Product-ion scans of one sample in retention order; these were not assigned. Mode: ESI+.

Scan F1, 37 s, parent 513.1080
157.0060	25
197.0098	28
199.0174	24
209.0096	18
211.0205	24
211.0326	17
229.0346	23
233.0105	13
239.0236	100
241.0345	11
249.0124	25
249.0251	44
251.0277	36
269.0316	16

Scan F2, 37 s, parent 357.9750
113.9415	9
157.0105	7
167.9648	17
169.9661	13
174.9706	13
182.9610	11
182.9893	8
211.0184	7
225.9673	100
226.9693	16
240.9783	7
253.0794	12
297.0681	20
343.0546	18

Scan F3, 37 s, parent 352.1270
85.0637	13
124.0388	4
136.0554	8
142.9881	4
188.0881	7
212.9952	3
219.0816	4
220.0947	4
220.1187	100
221.1227	9
222.0963	5
223.9735	4
290.0625	5
312.9917	3

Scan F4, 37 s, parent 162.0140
88.9861	47
93.0134	40
100.0351	41
102.9951	44
109.9317	76
119.0352	47
120.0329	45
130.0040	78
130.0153	87
130.9903	36
133.0290	44
135.0722	100
144.0081	37
148.0195	54

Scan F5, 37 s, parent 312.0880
136.0631	7
162.0765	8
163.0654	4
180.0879	100
181.0910	11

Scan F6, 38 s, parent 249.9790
136.0614	100
142.0421	4
158.0370	5
168.9640	6
168.9769	7
184.9635	5
188.0357	6
199.0268	5
206.0445	36
207.0491	5
207.9827	5
208.0380	6
211.0199	11
216.9850	4

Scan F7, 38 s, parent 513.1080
117.0134	17
155.0029	34
157.0075	47
171.0203	30
197.0127	19
211.0149	29
211.0295	44
229.0338	16
239.0235	100
241.0292	17
249.0162	59
251.0220	19
253.0383	26
267.0238	30

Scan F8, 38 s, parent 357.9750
155.0015	14
167.9620	19
174.9594	9
174.9740	13
182.9614	14
201.0081	14
209.0152	10
225.9673	100
226.9664	15
227.9748	10
227.9929	11
238.9740	15
245.9833	15
297.0652	11

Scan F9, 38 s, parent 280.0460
74.0230	12
86.0981	5
130.0493	7
136.0629	39
149.0291	9
166.0536	56
180.1010	7
201.0449	100
202.0549	18
215.1365	19
216.1399	5
238.1417	8
238.9735	19
261.1532	7

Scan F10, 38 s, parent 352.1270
85.0665	17
109.0305	5
110.9732	5
114.9956	4
181.9826	4
182.0346	4
219.0312	4
220.1185	100
220.2093	5
221.1248	13
222.0991	10
283.1584	4
287.0228	12
312.8325	4

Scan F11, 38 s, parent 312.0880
136.0618	4
162.0780	9
180.0880	100
181.0898	12

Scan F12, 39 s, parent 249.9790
136.0617	100
142.0409	4
157.0101	4
166.9508	6
168.9402	6
180.0276	4
187.0043	3
188.0329	5
206.0403	17
207.0373	5
207.9747	4
211.0076	10
211.0232	7
233.0246	3

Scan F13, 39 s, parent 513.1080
157.0049	46
169.0037	21
183.0218	17
198.0312	16
211.0301	38
229.0358	33
239.0242	100
241.0275	17
249.0180	37
251.0233	29
257.0372	19
334.0491	16
339.1662	23
371.0779	19

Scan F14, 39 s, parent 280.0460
75.0280	13
86.0933	8
130.0532	8
136.0614	64
152.0545	5
166.0515	52
170.9122	5
180.1065	6
201.0461	100
202.0514	13
213.8859	5
215.1387	23
238.9753	5
261.1447	5

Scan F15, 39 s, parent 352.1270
85.0651	19
136.0618	10
152.1911	7
153.0084	14
167.0275	9
180.0909	15
188.0985	13
189.9855	7
215.0094	9
220.1175	100
221.1238	18
222.0943	13
233.9888	8
247.0313	12

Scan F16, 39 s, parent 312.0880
162.0760	7
163.0606	3
180.0879	100
181.0900	10

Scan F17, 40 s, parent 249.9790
132.0091	6
136.0608	100
166.9559	15
184.9672	16
185.0034	6
190.9794	9
206.0449	15
211.0167	21
213.1340	7
232.0281	8
233.0095	8
233.0335	9
235.0158	7
235.0347	7

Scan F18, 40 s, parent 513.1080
155.0004	33
155.0084	29
157.0112	87
197.0117	30
197.0698	32
197.1248	36
211.0310	66
212.0314	42
239.0256	100
243.0039	49
249.0162	33
250.9037	25
257.2399	27
322.9555	31

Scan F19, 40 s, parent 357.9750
169.9642	15
182.9985	17
190.0417	20
200.0054	20
211.0318	28
225.9667	100
237.0099	19
257.0337	26
268.0119	15
268.2218	24
315.0348	22
318.1976	16
340.2399	16
343.0554	15

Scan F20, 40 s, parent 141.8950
60.9871	6
98.0619	6
100.0699	4
102.0118	100
102.9495	6
103.0557	8
103.9595	7
107.9148	8
113.9647	7
116.0121	6
120.0200	10
123.0607	5
124.9192	4

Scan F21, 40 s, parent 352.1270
149.0231	10
152.0520	10
161.9974	8
189.0323	6
207.0280	6
219.0231	8
220.1078	27
220.1195	100
222.0989	24
243.0082	11
264.9338	20
292.1166	6
306.9504	8
337.0303	7

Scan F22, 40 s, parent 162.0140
88.9774	32
93.0175	12
93.0696	46
104.9939	11
105.0374	15
121.0811	12
124.9556	22
130.9910	18
133.0223	16
135.0558	80
135.0740	22
144.0253	100
145.0048	13
145.0208	97

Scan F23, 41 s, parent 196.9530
113.9425	16
114.9943	14
116.9757	26
129.0122	14
138.9947	13
140.9541	62
141.9590	13
153.0113	13
155.0626	21
157.0073	100
158.0008	22
158.9868	27
159.0238	30
182.0390	15

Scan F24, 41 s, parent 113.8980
58.0623	62
70.0290	100
95.0226	72

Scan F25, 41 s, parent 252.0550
136.0627	100
162.9980	10
166.9501	15
167.0296	15
169.0616	10
171.0183	8
175.0762	12
210.9779	8
211.0136	12
211.0266	8
211.9074	9
212.9280	9
212.9619	9
213.0037	12

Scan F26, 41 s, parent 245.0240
116.9432	54
137.9669	57
144.9143	68
153.0168	31
159.0274	31
164.9664	38
185.0124	37
188.9041	90
199.0293	74
202.0377	25
206.9218	92
210.9955	32
215.0327	31
227.0223	100

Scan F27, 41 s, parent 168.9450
60.9869	8
88.9815	12
96.9614	43
112.9797	27
114.9951	10
124.0158	6
126.0550	25
128.9498	12
129.0140	52
130.0056	36
130.9929	100
137.0297	8
140.0314	31
153.0188	7

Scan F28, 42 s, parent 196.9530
106.9923	33
114.9984	16
116.9769	38
122.9477	10
129.0168	12
140.9519	34
155.9771	11
155.9976	14
157.0081	100
158.0067	24
158.9666	13
158.9876	57
181.0118	20
181.9806	12

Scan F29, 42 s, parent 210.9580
114.9987	19
128.0298	31
128.8876	16
146.0389	17
152.0690	64
152.9780	52
154.9924	53
155.0044	25
169.0059	91
170.9879	50
171.0248	37
172.0159	34
173.0051	100
197.0131	37

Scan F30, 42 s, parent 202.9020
103.0979	62
140.9272	72
146.0894	69
155.0087	29
161.0321	30
164.9784	28
169.0105	35
170.9359	100
171.0170	42
172.0703	28
174.0370	37
184.9999	30
186.0379	67
187.0224	33

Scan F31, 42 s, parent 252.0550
136.0626	100
144.9653	15
162.0756	19
164.9564	31
166.9551	39
167.0308	29
168.9694	50
194.0580	15
208.0419	15
209.0382	20
209.0784	18
211.0187	21
211.9162	19
212.0241	18

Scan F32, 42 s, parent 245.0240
114.9945	24
144.9080	40
145.0070	27
157.0141	27
162.9579	29
171.0316	50
173.0108	29
185.0122	28
188.9056	100
197.0098	29
199.0257	23
199.1575	26
204.9320	25
206.9147	61

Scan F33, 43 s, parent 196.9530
72.9865	30
114.9976	35
116.9752	99
129.0151	58
140.9500	32
140.9727	26
154.9684	30
155.9714	28
157.0005	100
157.0156	49
158.0033	33
158.9868	73
159.0188	56
159.0289	36

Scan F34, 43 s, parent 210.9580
128.0289	20
134.0611	48
151.0966	21
152.0692	60
152.9742	29
152.9889	16
154.9928	35
155.0068	49
169.0077	64
170.9852	42
171.0196	35
172.0155	16
173.0021	100
197.0165	21

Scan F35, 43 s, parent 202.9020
87.0485	40
106.9910	26
140.9312	25
156.9133	63
164.9755	27
168.0121	33
168.9453	34
170.9388	63
172.0152	30
172.0771	40
173.0096	37
185.0026	100
187.0127	43
187.0252	27

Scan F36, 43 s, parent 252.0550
114.1386	29
123.9483	30
136.0611	100
136.0726	58
157.0089	36
169.9755	41
176.0245	26
178.0757	39
193.9760	30
194.9699	37
211.0222	51
220.9819	35
235.0647	33
236.1625	35

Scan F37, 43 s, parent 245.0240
144.9132	22
159.0263	30
170.0414	62
183.0259	18
183.9456	32
185.0083	24
187.9118	18
188.9065	100
197.0076	41
201.0140	34
203.0248	20
205.0306	25
206.9176	64
227.0255	24

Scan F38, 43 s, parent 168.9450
78.9955	26
88.9796	9
96.9587	34
96.9642	18
97.9628	6
112.9843	25
114.0088	8
128.9506	8
129.0146	18
130.0057	62
130.9924	100
133.0037	6
149.0042	8
150.0592	7

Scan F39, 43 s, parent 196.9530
106.9893	38
114.9470	19
114.9970	31
116.9766	89
138.9956	24
140.9536	71
140.9773	31
155.9737	27
157.0060	100
157.9979	26
158.9605	28
158.9815	44
158.9917	31
181.9804	22

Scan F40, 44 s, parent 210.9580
87.0026	20
128.0274	21
129.0127	25
134.0608	32
152.0674	75
152.9784	63
154.9798	18
154.9986	62
169.0032	67
170.9872	75
171.0225	43
172.0199	29
173.0039	100
173.0161	21

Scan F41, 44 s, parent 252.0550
136.0630	63
150.9592	21
168.9594	33
170.0504	24
184.9568	69
189.0305	48
204.9505	50
211.0156	100
211.9756	21
212.9864	23
212.9952	21
214.0347	21
214.9740	38
232.9807	25

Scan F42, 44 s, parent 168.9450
78.9986	9
85.9406	8
86.0191	14
86.9377	6
88.9825	11
96.9630	37
112.9716	15
112.9801	17
128.9528	47
129.0130	18
129.9984	15
130.0096	31
130.9921	100
149.0073	6

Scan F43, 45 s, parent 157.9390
78.9990	63
94.0610	26
102.0113	16
112.0769	26
113.0777	34
116.9773	56
119.0350	100
120.9919	10
130.0064	15
130.0687	8
144.0244	15
144.0945	18

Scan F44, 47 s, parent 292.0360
199.0353	43
207.9929	65
228.0441	71
234.0317	30
235.0713	68
250.1095	100
252.0387	31
256.0597	53
259.9641	40
274.0338	51
274.0526	38
274.0717	69
275.0491	69
278.0530	36

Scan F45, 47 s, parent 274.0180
144.1013	16
191.9976	3
236.1423	21
236.1540	16
243.1086	5
260.1482	100

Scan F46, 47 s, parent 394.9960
136.0640	6
149.0479	6
166.0711	100
167.0780	5
204.0846	5
216.0846	11
220.0793	5
234.0992	15
248.1071	11
262.1285	27
263.1270	5
264.1094	9
266.1242	45
321.0027	6

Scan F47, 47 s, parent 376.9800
142.1193	15
166.0587	17
178.0511	11
181.0019	28
183.1131	11
194.0842	10
248.1115	100
258.0947	48
267.0960	15
279.0728	14
303.0119	19
335.0373	63
345.1543	12
348.0679	10

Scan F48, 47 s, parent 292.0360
136.0632	85
162.0841	40
178.0697	25
184.0588	18
207.9910	38
232.0398	21
248.0521	20
249.0754	16
250.1082	100
251.9879	22
253.1049	23
267.0871	21
276.1086	17
277.1196	36

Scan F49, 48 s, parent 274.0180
144.1029	28
191.9989	4
234.0313	3
235.0696	5
236.1479	30
243.1041	3
258.1317	5
260.1484	100

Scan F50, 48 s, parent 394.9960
114.0532	6
136.0621	6
149.0431	6
166.0722	100
167.0717	8
204.0877	7
220.1288	7
232.0800	8
234.0969	18
262.1316	27
264.0998	9
264.1125	29
266.1223	34
337.0182	7

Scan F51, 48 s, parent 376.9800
196.0453	18
216.0892	17
229.0542	28
240.9804	16
248.1142	100
250.0297	22
259.0446	18
259.9869	16
279.0759	18
289.0516	20
322.2107	26
335.0364	43
359.0430	20
362.0510	24

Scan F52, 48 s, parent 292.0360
143.0164	22
162.0826	16
166.9463	13
167.0788	17
168.9638	17
195.1114	13
207.9924	100
232.0549	16
246.0365	13
248.0698	13
250.1004	16
274.0363	19
277.1158	19
278.0801	17

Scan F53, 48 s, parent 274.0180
110.0992	6
114.0537	6
144.1021	7
174.9284	8
177.0727	10
193.9721	8
208.0020	9
213.1199	11
214.0228	5
228.0430	6
236.1479	45
236.9659	6
259.1270	7
260.1477	100

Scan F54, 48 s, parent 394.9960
119.0351	10
136.0589	20
143.9490	10
166.0716	85
220.1132	11
232.0789	15
234.0974	28
248.1096	13
262.1275	25
264.1092	100
265.1099	10
266.1175	18
284.0811	10
356.0233	13

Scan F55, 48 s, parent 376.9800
75.0277	51
153.0135	65
166.0525	64
187.1447	59
204.9718	74
206.1062	72
216.0901	48
248.1155	100
258.8618	77
261.0336	61
276.0543	90
279.0801	82
318.1652	99
334.9108	50

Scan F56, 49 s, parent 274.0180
144.1030	35
167.0248	35
173.0111	32
191.0347	82
192.0002	32
193.9736	34
194.9751	79
213.1224	41
214.0309	46
230.1375	100
234.0390	36
236.1455	58
259.2707	32
260.1508	78

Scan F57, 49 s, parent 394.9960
152.0577	22
166.0742	32
220.1175	12
224.0443	13
232.0797	33
232.1670	14
237.0070	14
262.1344	15
264.1066	100
265.1119	16
289.0658	20
294.0806	18
305.0434	18
349.0600	23

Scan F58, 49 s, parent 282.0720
136.0614	100
137.0654	6
152.0546	5
167.0284	4
169.0505	3
197.0404	5
201.8614	5
203.0563	3
239.0467	7
241.0773	6
243.0475	4
246.3096	5

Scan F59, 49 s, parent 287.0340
160.9842	16
171.0699	48
197.0349	16
207.0194	16
215.0532	39
215.0677	14
224.0863	16
241.0747	46
242.0827	21
243.0899	100
247.0167	16
249.0610	14
268.0802	15
268.9770	16

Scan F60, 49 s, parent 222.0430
114.9984	7
134.0603	6
137.0564	7
139.0304	14
154.0408	15
155.0279	8
163.0367	15
178.0724	10
180.0843	8
181.0117	10
183.0231	100
183.9345	14
204.0756	13
204.0898	26

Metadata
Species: Lecanicillium psalliotae
Mass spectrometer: Xevo TQ MS
This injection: medium: oats; strain: H35
Title: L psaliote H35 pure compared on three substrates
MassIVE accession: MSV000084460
